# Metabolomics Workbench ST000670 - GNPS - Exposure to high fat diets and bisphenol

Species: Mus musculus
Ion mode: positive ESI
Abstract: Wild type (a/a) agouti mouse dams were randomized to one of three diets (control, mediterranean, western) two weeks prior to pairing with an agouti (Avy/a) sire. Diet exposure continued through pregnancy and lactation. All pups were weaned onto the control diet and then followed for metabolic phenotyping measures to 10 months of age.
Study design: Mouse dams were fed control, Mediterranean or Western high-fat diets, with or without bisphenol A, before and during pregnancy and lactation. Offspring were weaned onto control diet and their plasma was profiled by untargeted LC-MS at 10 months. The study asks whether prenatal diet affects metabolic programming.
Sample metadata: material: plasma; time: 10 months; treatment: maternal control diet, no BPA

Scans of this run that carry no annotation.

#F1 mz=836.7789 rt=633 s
184.072 / 1; 535.473 / 1; 537.485 / 20; 549.485 / 5; 551.501 / 11; 563.501 / 50; 565.517 / 3; 577.517 / 24;
591.533 / 2; 836.769 / 100

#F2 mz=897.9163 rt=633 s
537.488 / 27; 551.501 / 19; 563.500 / 67; 576.506 / 9; 577.517 / 41; 599.500 / 12; 600.505 / 12; 836.616 / 8;
836.766 / 100; 880.748 / 11

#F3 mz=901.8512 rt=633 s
577.517 / 50; 578.520 / 72; 600.506 / 26; 601.517 / 65; 602.519 / 100; 603.533 / 47; 604.535 / 72; 627.533 / 41;
628.536 / 75; 884.776 / 72

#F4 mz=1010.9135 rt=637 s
102.127 / 7; 627.536 / 7; 655.568 / 10; 657.573 / 5; 681.574 / 5; 931.772 / 5; 985.820 / 9; 996.894 / 8;
1002.845 / 100; 1010.909 / 23

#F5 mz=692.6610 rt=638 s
161.132 / 2; 369.352 / 42; 370.355 / 100; 371.359 / 63; 673.592 / 4; 675.597 / 3

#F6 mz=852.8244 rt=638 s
551.502 / 16; 552.507 / 34; 553.510 / 34; 577.519 / 21; 578.523 / 86; 579.526 / 100; 824.771 / 3

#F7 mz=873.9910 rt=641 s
561.527 / 9; 562.526 / 15; 575.503 / 56; 576.504 / 20; 577.518 / 93; 600.503 / 14; 601.517 / 44; 603.533 / 43;
842.771 / 7; 859.777 / 100

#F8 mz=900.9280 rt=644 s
369.351 / 100; 575.504 / 5; 577.519 / 14; 579.532 / 5; 601.519 / 88; 602.523 / 4; 603.534 / 50; 627.532 / 13;
716.634 / 15; 883.774 / 19

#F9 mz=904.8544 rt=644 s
577.513 / 24; 578.523 / 21; 602.523 / 24; 603.531 / 51; 604.539 / 82; 605.543 / 100; 606.554 / 31; 607.558 / 36;
630.554 / 28; 631.558 / 40

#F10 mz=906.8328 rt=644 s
577.512 / 13; 603.529 / 23; 604.535 / 45; 605.541 / 53; 606.549 / 23; 607.553 / 24; 630.551 / 14; 631.557 / 22;
904.820 / 40; 906.831 / 100

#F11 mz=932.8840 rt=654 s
577.513 / 38; 603.531 / 46; 604.539 / 40; 605.543 / 63; 631.564 / 53; 632.570 / 80; 633.574 / 100; 634.586 / 37;
635.589 / 42; 659.590 / 37

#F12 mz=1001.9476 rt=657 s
88.112 / 100; 89.115 / 10; 935.817 / 6; 971.873 / 16; 998.711 / 9

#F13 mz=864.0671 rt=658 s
563.538 / 51; 564.542 / 100; 565.550 / 6; 566.558 / 7; 578.521 / 5; 589.556 / 8; 590.559 / 22; 603.533 / 5;
604.539 / 11; 846.799 / 13

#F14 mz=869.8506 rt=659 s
564.545 / 2; 579.535 / 10; 580.540 / 50; 581.543 / 100; 582.546 / 76; 863.828 / 2

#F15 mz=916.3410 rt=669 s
599.502 / 16; 611.879 / 36; 612.885 / 29; 613.891 / 10; 617.587 / 100; 618.591 / 11; 633.585 / 13; 897.829 / 23;
914.833 / 86; 916.342 / 94

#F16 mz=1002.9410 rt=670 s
88.113 / 15; 601.522 / 2; 603.532 / 1; 659.598 / 4; 661.615 / 3; 958.877 / 2; 976.839 / 19; 976.922 / 21;
977.846 / 1; 1002.943 / 100

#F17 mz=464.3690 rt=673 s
74.098 / 100; 88.115 / 34; 102.126 / 7; 116.141 / 5; 167.032 / 6; 171.147 / 6; 225.042 / 14

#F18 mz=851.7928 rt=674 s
184.072 / 17; 369.350 / 8; 551.503 / 7; 552.507 / 10; 577.518 / 13; 578.521 / 28; 656.629 / 2; 786.600 / 100;
851.790 / 63

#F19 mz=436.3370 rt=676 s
88.113 / 16; 113.132 / 5; 116.143 / 5; 149.022 / 100; 167.034 / 23; 261.148 / 5; 261.171 / 9; 279.156 / 5;
391.285 / 40; 436.340 / 77

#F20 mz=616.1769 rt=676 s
445.367 / 11; 557.169 / 7; 565.556 / 100; 616.175 / 81

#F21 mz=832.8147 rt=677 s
369.351 / 100; 533.530 / 5; 535.544 / 39; 559.542 / 33; 561.566 / 7; 565.553 / 10; 616.177 / 19; 649.513 / 5;
666.617 / 28; 832.813 / 77

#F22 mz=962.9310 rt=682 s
604.538 / 21; 605.542 / 19; 661.610 / 17; 662.617 / 39; 663.620 / 53; 664.632 / 12; 665.635 / 13; 688.633 / 14;
689.636 / 21; 939.836 / 100

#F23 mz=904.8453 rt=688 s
478.388 / 13; 575.502 / 5; 577.518 / 11; 603.534 / 6; 604.536 / 3; 605.549 / 18; 607.600 / 27; 617.587 / 6;
631.568 / 19; 904.833 / 100

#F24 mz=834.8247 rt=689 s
184.072 / 17; 535.543 / 51; 561.560 / 37; 563.578 / 8; 695.570 / 9; 749.509 / 7; 760.585 / 49; 808.584 / 100;
808.817 / 10; 834.828 / 59

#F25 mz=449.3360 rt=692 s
59.062 / 100; 102.125 / 2; 177.050 / 2; 261.110 / 11; 261.132 / 7; 261.157 / 4; 362.206 / 3; 368.333 / 5

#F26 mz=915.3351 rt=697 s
549.485 / 8; 551.504 / 10; 575.505 / 23; 610.872 / 24; 611.883 / 25; 612.888 / 15; 810.603 / 36; 848.770 / 36;
848.843 / 10; 915.335 / 100

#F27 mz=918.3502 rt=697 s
610.872 / 5; 611.882 / 7; 612.887 / 10; 613.895 / 69; 614.895 / 7; 621.621 / 6; 810.606 / 3; 848.775 / 3;
915.337 / 16; 918.356 / 100

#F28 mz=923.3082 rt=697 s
613.892 / 16; 614.894 / 5; 620.607 / 5; 621.618 / 8; 622.622 / 17; 646.622 / 8; 918.351 / 17; 919.890 / 17;
920.295 / 8; 923.310 / 100

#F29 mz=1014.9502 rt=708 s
579.531 / 1; 601.518 / 19; 629.547 / 1; 715.657 / 18; 717.674 / 18; 871.771 / 59; 997.916 / 3; 1014.941 / 100

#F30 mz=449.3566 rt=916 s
59.062 / 100

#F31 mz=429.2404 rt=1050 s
88.112 / 3; 102.126 / 2; 149.095 / 3; 163.110 / 4; 165.090 / 29; 191.106 / 3; 205.121 / 4; 219.136 / 3;
383.331 / 12; 429.240 / 100
